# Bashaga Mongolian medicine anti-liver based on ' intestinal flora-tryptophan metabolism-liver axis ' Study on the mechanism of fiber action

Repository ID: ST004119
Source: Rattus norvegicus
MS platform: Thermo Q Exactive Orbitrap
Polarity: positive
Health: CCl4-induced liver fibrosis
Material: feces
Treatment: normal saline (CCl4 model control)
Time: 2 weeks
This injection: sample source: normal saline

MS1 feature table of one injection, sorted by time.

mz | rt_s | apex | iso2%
533.327 | 653 | 4.4e5 | -
282.911 | 653 | 3.1e5 | -
675.319 | 653 | 2.3e5 | -
257.115 | 653 | 2.0e5 | -
498.826 | 655 | 1.9e6 | -
974.662 | 655 | 1.8e6 | -
646.390 | 655 | 1.1e6 | -
130.154 | 655 | 9.7e5 | -
431.388 | 655 | 3.5e5 | -
123.117 | 655 | 3.2e5 | -
443.808 | 655 | 2.9e5 | -
281.248 | 657 | 1.2e6 | -
370.332 | 657 | 8.3e5 | -
263.237 | 657 | 7.0e5 | -
542.390 | 657 | 6.8e5 | -
382.332 | 657 | 5.6e5 | -
330.300 | 657 | 5.1e5 | -
341.267 | 657 | 2.9e5 | -
558.385 | 657 | 2.8e5 | -
200.269 | 657 | 2.5e5 | -
226.952 | 657 | 2.4e5 | -
505.298 | 657 | 2.2e5 | -
465.822 | 657 | 2.1e5 | -
132.102 | 657 | 1.8e5 | -
200.228 | 659 | 2.0e6 | -
545.402 | 659 | 1.9e6 | -
189.164 | 659 | 1.8e6 | -
217.195 | 659 | 1.5e6 | -
602.364 | 659 | 1.3e6 | -
177.164 | 659 | 8.7e5 | -
203.180 | 659 | 8.3e5 | -
175.148 | 659 | 6.8e5 | -
476.411 | 659 | 6.1e5 | -
544.869 | 659 | 5.3e5 | -
504.441 | 659 | 4.2e5 | -
219.174 | 659 | 3.8e5 | -
557.445 | 659 | 2.9e5 | -
803.512 | 661 | 1.9e6 | -
580.852 | 661 | 1.3e6 | -
498.364 | 661 | 1.0e6 | -
442.376 | 661 | 3.2e5 | -
435.445 | 661 | 2.4e5 | -
284.295 | 663 | 1.9e6 | -
446.339 | 663 | 1.6e6 | -
413.324 | 663 | 1.5e6 | -
754.530 | 663 | 1.1e6 | -
522.855 | 663 | 8.1e5 | -
483.308 | 663 | 8.0e5 | -
347.316 | 663 | 6.3e5 | -
112.051 | 663 | 6.2e5 | -
710.505 | 663 | 5.2e5 | -
429.336 | 663 | 4.3e5 | -
101.071 | 663 | 2.3e5 | -
143.959 | 663 | 1.8e5 | -
890.640 | 666 | 1.6e6 | -
430.331 | 666 | 8.9e5 | -
468.321 | 666 | 8.9e5 | -
715.460 | 666 | 8.8e5 | -
445.331 | 666 | 7.6e5 | -
666.478 | 666 | 3.2e5 | -
600.429 | 666 | 2.5e5 | -
577.411 | 668 | 2.0e6 | -
846.615 | 668 | 1.8e6 | -
371.101 | 668 | 1.7e6 | -
489.821 | 668 | 1.3e6 | -
492.298 | 668 | 1.1e6 | -
579.889 | 668 | 7.9e5 | -
399.272 | 668 | 3.8e5 | -
341.230 | 668 | 1.8e5 | -
802.588 | 670 | 2.0e6 | -
396.347 | 670 | 1.0e6 | -
395.221 | 670 | 8.0e5 | -
201.235 | 670 | 6.6e5 | -
558.378 | 670 | 5.1e5 | -
230.140 | 670 | 4.4e5 | -
611.429 | 670 | 3.9e5 | -
504.306 | 670 | 2.3e5 | -
357.147 | 670 | 2.1e5 | -
528.318 | 670 | 1.3e5 | -
758.562 | 672 | 1.9e6 | -
363.309 | 672 | 5.2e5 | -
678.500 | 672 | 5.2e5 | -
243.942 | 672 | 3.0e5 | -
568.566 | 672 | 2.6e5 | -
714.536 | 674 | 1.4e6 | -
512.377 | 674 | 4.7e5 | -
403.357 | 676 | 2.1e6 | -
965.638 | 676 | 1.2e6 | -
647.486 | 676 | 1.2e6 | -
489.358 | 676 | 3.9e5 | -
297.243 | 676 | 3.8e5 | -
505.298 | 676 | 2.5e5 | -
384.347 | 678 | 1.3e6 | -
653.423 | 678 | 1.3e6 | -
692.495 | 678 | 1.1e6 | -
130.154 | 678 | 1.0e6 | -
413.342 | 678 | 9.9e5 | -
201.235 | 678 | 8.2e5 | -
542.317 | 678 | 6.3e5 | -
219.174 | 678 | 5.7e5 | -
397.349 | 678 | 4.0e5 | -
498.328 | 678 | 3.2e5 | -
779.367 | 678 | 2.9e5 | -
573.317 | 678 | 2.6e5 | -
674.468 | 678 | 2.5e5 | -
311.258 | 678 | 2.3e5 | -
443.299 | 678 | 2.1e5 | -
422.275 | 678 | 1.8e5 | -
613.445 | 681 | 2.0e6 | -
440.326 | 681 | 8.1e5 | -
611.465 | 681 | 7.7e5 | -
483.382 | 681 | 7.4e5 | -
453.334 | 681 | 6.9e5 | -
340.285 | 681 | 6.6e5 | -
587.411 | 681 | 5.4e5 | -
383.331 | 681 | 3.9e5 | -
618.478 | 681 | 3.3e5 | -
184.084 | 681 | 1.2e5 | -
447.347 | 683 | 1.4e6 | -
591.461 | 683 | 1.3e6 | -
631.491 | 683 | 1.2e6 | -
469.329 | 683 | 1.2e6 | -
627.460 | 683 | 1.0e6 | -
380.210 | 683 | 9.2e5 | -
643.455 | 683 | 8.1e5 | -
641.475 | 683 | 7.5e5 | -
429.337 | 683 | 5.5e5 | -
629.475 | 683 | 5.0e5 | -
455.314 | 683 | 5.0e5 | -
419.352 | 683 | 4.8e5 | -
371.241 | 683 | 4.7e5 | -
283.264 | 683 | 4.7e5 | -
625.444 | 683 | 4.7e5 | -
573.451 | 683 | 4.5e5 | -
573.414 | 683 | 4.1e5 | -
382.205 | 683 | 3.4e5 | -
473.309 | 683 | 2.9e5 | -
605.477 | 683 | 2.8e5 | -
629.439 | 683 | 2.6e5 | -
465.166 | 683 | 2.6e5 | -
445.278 | 683 | 2.6e5 | -
435.444 | 683 | 2.5e5 | -
295.227 | 683 | 2.0e5 | -
514.323 | 683 | 1.9e5 | -
585.451 | 683 | 1.9e5 | -
485.250 | 683 | 1.8e5 | -
173.210 | 683 | 1.7e5 | -
623.428 | 683 | 1.7e5 | -
479.350 | 685 | 7.5e5 | -
439.358 | 685 | 5.5e5 | -
645.412 | 685 | 5.4e5 | -
462.463 | 685 | 4.7e5 | -
309.243 | 685 | 3.4e5 | -
243.084 | 685 | 3.1e5 | -
659.485 | 685 | 3.1e5 | -
689.496 | 685 | 2.6e5 | -
200.208 | 685 | 2.6e5 | -
221.012 | 685 | 2.1e5 | -
595.434 | 685 | 1.8e5 | -
432.769 | 685 | 1.7e5 | -
260.932 | 685 | 1.6e5 | -
663.284 | 685 | 1.5e5 | -
606.510 | 685 | 1.5e5 | -
520.252 | 685 | 1.4e5 | -
648.490 | 687 | 4.9e5 | -
435.345 | 687 | 3.9e5 | -
675.480 | 687 | 3.7e5 | -
461.288 | 687 | 2.4e5 | -
701.481 | 689 | 1.7e6 | -
483.345 | 689 | 9.2e5 | -
455.350 | 689 | 9.2e5 | -
415.357 | 689 | 7.2e5 | -
593.478 | 689 | 6.0e5 | -
584.359 | 689 | 5.1e5 | -
638.535 | 689 | 5.0e5 | -
126.067 | 689 | 2.7e5 | -
291.232 | 689 | 2.2e5 | -
389.249 | 689 | 2.2e5 | -
461.363 | 689 | 2.0e5 | -
296.150 | 689 | 2.0e5 | -
125.071 | 689 | 1.9e5 | -
206.004 | 689 | 1.8e5 | -
748.446 | 689 | 1.7e5 | -
528.318 | 689 | 1.2e5 | -
608.473 | 691 | 1.7e6 | -
284.295 | 691 | 1.2e6 | -
121.065 | 691 | 2.0e5 | -
564.447 | 693 | 1.4e6 | -
569.402 | 693 | 1.3e6 | -
279.232 | 696 | 1.6e6 | -
525.376 | 696 | 1.4e6 | -
481.350 | 696 | 1.3e6 | -
520.421 | 696 | 8.7e5 | -
476.395 | 696 | 6.6e5 | -
309.279 | 696 | 4.4e5 | -
439.320 | 696 | 4.3e5 | -
334.310 | 696 | 3.5e5 | -
385.256 | 696 | 2.3e5 | -
622.503 | 696 | 2.1e5 | -
663.356 | 696 | 1.8e5 | -
442.376 | 696 | 1.8e5 | -
577.319 | 696 | 1.6e5 | -
417.745 | 696 | 1.6e5 | -
302.233 | 696 | 1.5e5 | -
200.228 | 698 | 2.0e6 | -
411.362 | 698 | 9.8e5 | -
165.091 | 698 | 4.6e5 | -
747.442 | 698 | 4.3e5 | -
577.483 | 698 | 4.2e5 | -
441.336 | 698 | 3.8e5 | -
162.113 | 698 | 3.5e5 | -
636.520 | 698 | 3.5e5 | -
399.399 | 698 | 3.4e5 | -
186.222 | 698 | 3.3e5 | -
393.352 | 698 | 3.0e5 | -
174.128 | 698 | 2.8e5 | -
594.481 | 698 | 2.8e5 | -
172.153 | 698 | 2.7e5 | -
187.127 | 698 | 2.5e5 | -
833.479 | 698 | 2.4e5 | -
774.412 | 698 | 2.3e5 | -
637.442 | 698 | 1.9e5 | -
513.419 | 698 | 1.9e5 | -
371.368 | 700 | 8.9e5 | -
201.235 | 700 | 8.8e5 | -
603.498 | 700 | 6.9e5 | -
310.310 | 700 | 5.8e5 | -
324.202 | 700 | 4.5e5 | -
382.244 | 700 | 3.6e5 | -
217.196 | 700 | 3.6e5 | -
610.184 | 700 | 3.4e5 | -
805.484 | 700 | 3.4e5 | -
775.438 | 700 | 3.3e5 | -
447.256 | 700 | 3.2e5 | -
864.624 | 700 | 3.1e5 | -
395.331 | 700 | 3.1e5 | -
461.236 | 700 | 2.7e5 | -
228.233 | 700 | 2.6e5 | -
666.566 | 700 | 2.3e5 | -
137.025 | 700 | 2.1e5 | -
189.164 | 700 | 2.0e5 | -
158.154 | 700 | 1.9e5 | -
210.157 | 700 | 1.8e5 | -
163.148 | 700 | 1.8e5 | -
144.138 | 700 | 1.7e5 | -
384.238 | 700 | 1.6e5 | -
585.475 | 700 | 1.3e5 | -
443.352 | 702 | 7.0e5 | -
483.344 | 702 | 6.3e5 | -
670.364 | 704 | 3.2e5 | -
841.113 | 704 | 2.5e5 | -
541.450 | 704 | 1.8e5 | -
501.376 | 704 | 1.7e5 | -
309.243 | 704 | 1.6e5 | -
401.342 | 706 | 2.0e6 | -
537.395 | 706 | 1.5e6 | -
427.357 | 706 | 1.2e6 | -
419.352 | 706 | 1.2e6 | -
469.329 | 706 | 1.0e6 | -
454.341 | 706 | 8.5e5 | -
413.342 | 706 | 7.7e5 | -
587.467 | 706 | 5.2e5 | -
855.622 | 706 | 4.8e5 | -
820.599 | 706 | 4.6e5 | -
326.378 | 706 | 3.9e5 | -
414.348 | 706 | 3.6e5 | -
470.276 | 706 | 3.4e5 | -
301.126 | 706 | 3.3e5 | -
619.491 | 706 | 3.0e5 | -
717.396 | 706 | 2.9e5 | -
445.835 | 706 | 2.8e5 | -
130.154 | 708 | 1.1e6 | -
399.326 | 708 | 9.5e5 | -
112.520 | 708 | 5.2e5 | -
545.324 | 708 | 3.5e5 | -
200.255 | 708 | 3.0e5 | -
409.383 | 708 | 2.1e5 | -
393.286 | 708 | 1.9e5 | -
130.169 | 708 | 1.7e5 | -
146.154 | 708 | 1.6e5 | -
130.176 | 708 | 1.6e5 | -
123.079 | 710 | 2.0e6 | -
411.326 | 710 | 8.3e5 | -
256.264 | 710 | 7.6e5 | -
366.285 | 710 | 1.4e5 | -
805.607 | 710 | 1.3e5 | -
359.203 | 710 | 1.3e5 | -
221.158 | 710 | 1.1e5 | -
383.331 | 712 | 6.2e5 | -
424.327 | 712 | 5.4e5 | -
402.345 | 712 | 5.1e5 | -
145.986 | 712 | 3.1e5 | -
412.366 | 712 | 2.7e5 | -
633.454 | 712 | 2.2e5 | -
601.442 | 712 | 1.9e5 | -
179.064 | 712 | 1.9e5 | -
473.309 | 712 | 1.8e5 | -
635.288 | 712 | 1.1e5 | -
312.326 | 715 | 1.7e6 | -
425.342 | 715 | 8.7e5 | -
423.324 | 715 | 8.5e5 | -
431.352 | 715 | 6.6e5 | -
336.326 | 715 | 3.4e5 | -
797.079 | 715 | 2.7e5 | -
149.133 | 715 | 2.0e5 | -
630.406 | 715 | 2.0e5 | -
177.164 | 715 | 1.9e5 | -
765.534 | 715 | 1.8e5 | -
456.280 | 715 | 1.8e5 | -
319.263 | 717 | 5.5e5 | -
423.363 | 717 | 4.2e5 | -
855.372 | 719 | 5.4e5 | -
165.114 | 719 | 4.0e5 | -
182.022 | 719 | 3.9e5 | -
110.072 | 719 | 3.8e5 | -
206.021 | 719 | 3.4e5 | -
108.518 | 719 | 3.0e5 | -
221.012 | 719 | 2.6e5 | -
797.329 | 719 | 2.3e5 | -
461.289 | 719 | 2.2e5 | -
113.071 | 719 | 2.1e5 | -
648.489 | 719 | 2.1e5 | -
202.238 | 719 | 1.6e5 | -
403.748 | 719 | 1.1e5 | -
121.024 | 721 | 5.3e5 | -
498.270 | 721 | 4.6e5 | -
114.017 | 721 | 4.4e5 | -
417.244 | 721 | 3.5e5 | -
185.989 | 721 | 3.0e5 | -
558.385 | 721 | 2.6e5 | -
443.807 | 721 | 2.4e5 | -
173.210 | 721 | 2.3e5 | -
313.141 | 721 | 1.9e5 | -
343.222 | 723 | 9.4e5 | -
645.412 | 723 | 5.3e5 | -
856.861 | 723 | 4.5e5 | -
663.356 | 723 | 3.6e5 | -
636.520 | 723 | 3.4e5 | -
185.008 | 723 | 3.2e5 | -
241.105 | 723 | 2.5e5 | -
640.458 | 723 | 2.4e5 | -
612.323 | 723 | 2.4e5 | -
429.282 | 723 | 1.9e5 | -
751.371 | 723 | 1.7e5 | -
181.950 | 723 | 1.7e5 | -
130.120 | 723 | 1.5e5 | -
397.347 | 725 | 5.2e5 | -
605.423 | 725 | 5.0e5 | -
122.072 | 725 | 4.1e5 | -
397.383 | 725 | 3.7e5 | -
358.295 | 725 | 2.2e5 | -
115.965 | 725 | 1.6e5 | -
130.154 | 727 | 1.2e6 | -
425.305 | 727 | 1.2e6 | -
447.287 | 727 | 1.2e6 | -
201.235 | 727 | 9.9e5 | -
200.253 | 727 | 7.6e5 | -
409.347 | 727 | 6.4e5 | -
412.233 | 727 | 4.9e5 | -
798.316 | 727 | 4.3e5 | -
130.167 | 727 | 3.5e5 | -
855.873 | 727 | 3.2e5 | -
649.376 | 727 | 2.2e5 | -
113.519 | 727 | 1.5e5 | -
199.976 | 727 | 1.2e5 | -
382.186 | 727 | 1.1e5 | -
112.051 | 730 | 5.2e5 | -
854.132 | 730 | 3.9e5 | -
182.018 | 730 | 3.2e5 | -
145.981 | 730 | 3.0e5 | -
188.979 | 730 | 2.9e5 | -
537.536 | 730 | 2.5e5 | -
625.480 | 730 | 2.3e5 | -
167.986 | 730 | 1.9e5 | -
143.959 | 730 | 1.9e5 | -
326.903 | 730 | 1.1e5 | -
314.305 | 730 | 1.1e5 | -
628.195 | 732 | 1.4e6 | -
425.378 | 732 | 1.2e6 | -
112.520 | 732 | 1.1e6 | -
417.336 | 732 | 5.9e5 | -
439.318 | 732 | 4.9e5 | -
133.530 | 732 | 4.3e5 | -
208.021 | 732 | 3.0e5 | -
302.233 | 732 | 1.9e5 | -
875.570 | 734 | 4.4e5 | -
125.083 | 734 | 2.2e5 | -
352.285 | 736 | 1.6e6 | -
531.408 | 736 | 1.4e6 | -
263.237 | 736 | 1.3e6 | -
385.346 | 736 | 1.1e6 | -
403.357 | 736 | 9.5e5 | -
377.320 | 736 | 8.1e5 | -
425.340 | 736 | 5.9e5 | -
617.475 | 736 | 4.6e5 | -
642.478 | 736 | 3.5e5 | -
617.832 | 736 | 3.0e5 | -
257.115 | 736 | 2.5e5 | -
589.429 | 736 | 2.0e5 | -
309.242 | 736 | 1.0e5 | -
